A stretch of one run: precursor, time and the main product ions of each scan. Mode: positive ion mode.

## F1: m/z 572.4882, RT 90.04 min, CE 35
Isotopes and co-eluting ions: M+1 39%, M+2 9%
• 299.1954   21
• 300.3361   4
• 327.2730   60
• 328.3128   12
• 355.3177   21
• 356.3523   7
• 383.3607   30
• 384.4342   10
• 411.3678   22
• 439.4009   100
• 440.4724   42
• 468.5257   3
• 554.8899   7
• 555.5344   4

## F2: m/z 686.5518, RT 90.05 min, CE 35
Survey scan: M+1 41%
• 355.2301   92
• 381.3624   33
• 383.4319   100
• 409.4915   49
• 425.6545   44
• 549.5587   42
• 565.1556   25
• 566.4915   48
• 637.4413   77
• 653.9334   36
• 655.2053   34
• 668.3960   58
• 676.5156   37
• 677.1254   41

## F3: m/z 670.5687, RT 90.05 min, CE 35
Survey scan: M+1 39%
• 355.3016   29
• 383.4072   18
• 397.2961   28
• 425.4155   27
• 502.6939   3
• 537.4052   25
• 555.9932   7
• 565.6475   100
• 606.5522   7
• 627.7009   6
• 634.6511   4
• 638.8313   4
• 652.9289   52
• 653.8716   4

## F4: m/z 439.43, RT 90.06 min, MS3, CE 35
• 154.8278   49
• 165.1511   8
• 183.0427   28
• 211.0851   100
• 239.2394   22

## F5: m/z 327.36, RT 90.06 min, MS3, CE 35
• 94.8167   3
• 98.8693   9
• 122.7098   6
• 137.1666   22
• 155.0766   100
• 229.3236   4

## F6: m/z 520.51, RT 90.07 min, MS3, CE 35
• 236.2288   3
• 256.3999   4
• 264.3013   100
• 265.0739   3
• 282.4314   4
• 490.3286   8
• 502.5229   40

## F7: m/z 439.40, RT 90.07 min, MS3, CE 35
• 155.0759   13
• 183.2224   100
• 210.8060   9
• 229.1544   7
• 238.3177   16
• 239.1605   36

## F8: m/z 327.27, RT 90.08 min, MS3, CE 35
• 94.9670   12
• 98.7544   23
• 116.7005   3
• 127.1710   7
• 132.7850   4
• 137.3078   3
• 155.0226   100
• 173.0424   3
• 183.0051   3
• 198.9744   4

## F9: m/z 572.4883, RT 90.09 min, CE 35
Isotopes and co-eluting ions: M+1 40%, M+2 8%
• 299.2117   30
• 327.1996   89
• 328.2773   35
• 355.3090   27
• 356.4365   9
• 383.4107   29
• 384.3099   16
• 388.2380   4
• 401.4856   5
• 411.3630   17
• 412.4055   28
• 439.4492   100
• 440.5090   91
• 555.2299   15

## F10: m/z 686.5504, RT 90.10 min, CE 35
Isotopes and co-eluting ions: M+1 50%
• 339.2829   26
• 355.3331   100
• 383.3012   45
• 397.2914   11
• 409.4312   24
• 427.7253   16
• 437.2618   15
• 497.0737   15
• 521.6876   17
• 549.6129   32
• 567.0153   18
• 637.3641   21
• 668.5688   35
• 675.5546   22

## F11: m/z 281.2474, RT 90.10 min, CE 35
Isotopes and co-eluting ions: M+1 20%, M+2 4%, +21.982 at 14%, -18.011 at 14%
• 164.9864   3
• 169.1009   4
• 171.1520   4
• 183.1013   5
• 185.0691   3
• 193.1187   3
• 197.0663   4
• 199.0436   3
• 211.0306   3
• 221.1843   5
• 225.2822   7
• 239.1195   2
• 245.1992   17
• 263.2605   100

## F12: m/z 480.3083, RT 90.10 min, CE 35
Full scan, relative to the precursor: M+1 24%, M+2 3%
• 340.3812   44
• 418.8520   4
• 420.0136   3
• 437.1208   4
• 462.2479   26
• 463.2981   100

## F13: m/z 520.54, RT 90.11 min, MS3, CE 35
• 236.4106   6
• 252.1984   6
• 256.0980   6
• 264.3015   100
• 282.5396   14
• 308.4242   3
• 377.4981   2
• 490.6231   17
• 502.5167   65

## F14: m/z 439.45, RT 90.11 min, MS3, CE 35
• 155.1424   38
• 183.0160   100
• 211.0683   100

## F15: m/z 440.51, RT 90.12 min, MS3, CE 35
• 137.6620   85
• 138.2816   33
• 154.9262   100
• 155.8725   35
• 210.9770   24
• 211.7674   55

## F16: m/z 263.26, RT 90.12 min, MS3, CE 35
• 94.8747   3
• 133.0505   3
• 137.1232   2
• 160.9718   2
• 163.2698   7
• 165.1895   4
• 175.4895   3
• 179.0284   3
• 189.0424   7
• 207.1902   2
• 221.3175   9
• 245.2761   100

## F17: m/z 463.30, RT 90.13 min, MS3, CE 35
• 155.1402   16
• 419.6254   100
• 420.4094   91
• 435.4475   28

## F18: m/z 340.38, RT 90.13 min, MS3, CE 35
• 121.1482   100
• 124.8547   75
• 148.0915   43
• 248.3934   72
• 266.3686   77

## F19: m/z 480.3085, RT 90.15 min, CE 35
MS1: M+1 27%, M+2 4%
• 339.3538   21
• 340.3830   41
• 420.1886   12
• 462.1953   23
• 463.2847   100

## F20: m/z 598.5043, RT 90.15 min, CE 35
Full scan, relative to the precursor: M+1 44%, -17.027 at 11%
• 299.3126   42
• 319.9431   6
• 327.3474   44
• 355.3664   45
• 381.2654   21
• 405.3824   3
• 409.4056   59
• 411.2907   26
• 437.2051   100
• 437.9443   10
• 462.9707   11
• 465.4905   92
• 580.4872   19
• 581.5102   52

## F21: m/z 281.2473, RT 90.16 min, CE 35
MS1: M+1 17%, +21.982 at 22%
• 167.1606   3
• 171.0395   6
• 179.0066   3
• 183.0347   3
• 184.9924   3
• 193.1195   3
• 196.9739   4
• 199.0518   3
• 207.2472   2
• 211.1642   8
• 221.1262   4
• 225.1247   4
• 245.2861   22
• 263.2267   100

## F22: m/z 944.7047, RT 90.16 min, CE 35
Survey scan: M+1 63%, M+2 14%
• 581.5303   35
• 591.8422   27
• 614.4356   19
• 777.9688   19
• 783.1892   54
• 820.9446   26
• 901.0076   50
• 926.8588   100

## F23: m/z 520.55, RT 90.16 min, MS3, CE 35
• 209.9182   2
• 224.1042   2
• 264.3256   100
• 282.3300   17
• 319.1116   4
• 474.0589   2
• 490.4996   10
• 502.5244   54

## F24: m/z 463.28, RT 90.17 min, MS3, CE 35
• 167.0741   5
• 265.0353   10
• 266.3907   22
• 274.3145   5
• 308.0831   22
• 309.1551   23
• 321.4217   16
• 345.4419   9
• 363.9740   10
• 364.8998   12
• 383.7607   10
• 420.2907   100
• 445.5254   44

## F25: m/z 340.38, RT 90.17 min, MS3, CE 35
• 104.8738   40
• 109.1280   28
• 126.0225   28
• 128.1004   25
• 131.1196   35
• 135.0667   53
• 149.9829   63
• 164.1580   61
• 166.9154   17
• 181.0975   100
• 203.7708   46
• 264.3051   13
• 280.5097   54
• 322.3871   72

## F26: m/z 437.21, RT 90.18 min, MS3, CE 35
• 201.3799   100
• 258.6292   32

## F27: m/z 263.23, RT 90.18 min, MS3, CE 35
• 119.2659   4
• 134.9790   5
• 137.8852   3
• 147.1467   8
• 149.0048   12
• 163.2766   16
• 175.0663   5
• 179.2090   4
• 193.0390   3
• 219.1530   10
• 245.2997   100
• 251.1743   2
• 253.4117   2

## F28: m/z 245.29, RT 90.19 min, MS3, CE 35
• 106.8979   21
• 118.8514   11
• 133.2822   53
• 135.2317   27
• 147.0379   25
• 149.2171   73
• 161.2546   13
• 175.0038   100
• 176.6526   21
• 189.0524   51
• 199.3911   38
• 203.0284   19
• 217.1074   86
• 219.9547   64

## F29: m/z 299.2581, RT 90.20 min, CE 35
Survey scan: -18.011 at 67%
• 138.9713   3
• 156.9471   4
• 169.0922   4
• 183.1202   5
• 184.9829   6
• 193.2187   3
• 197.0957   5
• 199.2249   5
• 211.1120   6
• 225.0722   10
• 239.1151   4
• 245.1975   15
• 263.2539   82
• 281.1394   100

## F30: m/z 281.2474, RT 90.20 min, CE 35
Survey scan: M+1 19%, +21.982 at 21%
• 149.1314   3
• 156.9079   3
• 171.1209   3
• 179.1163   3
• 183.0908   4
• 185.0525   6
• 193.1034   3
• 197.0793   4
• 211.2122   4
• 221.1467   4
• 225.1659   7
• 239.1030   6
• 245.1935   23
• 263.1455   100

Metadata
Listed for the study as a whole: food metagenome, blank sample
Mass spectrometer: LTQ-FT (Thermo Fisher Scientific)
Sample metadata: organism: food metagenome; food: Cheese (Parmesan)
Title: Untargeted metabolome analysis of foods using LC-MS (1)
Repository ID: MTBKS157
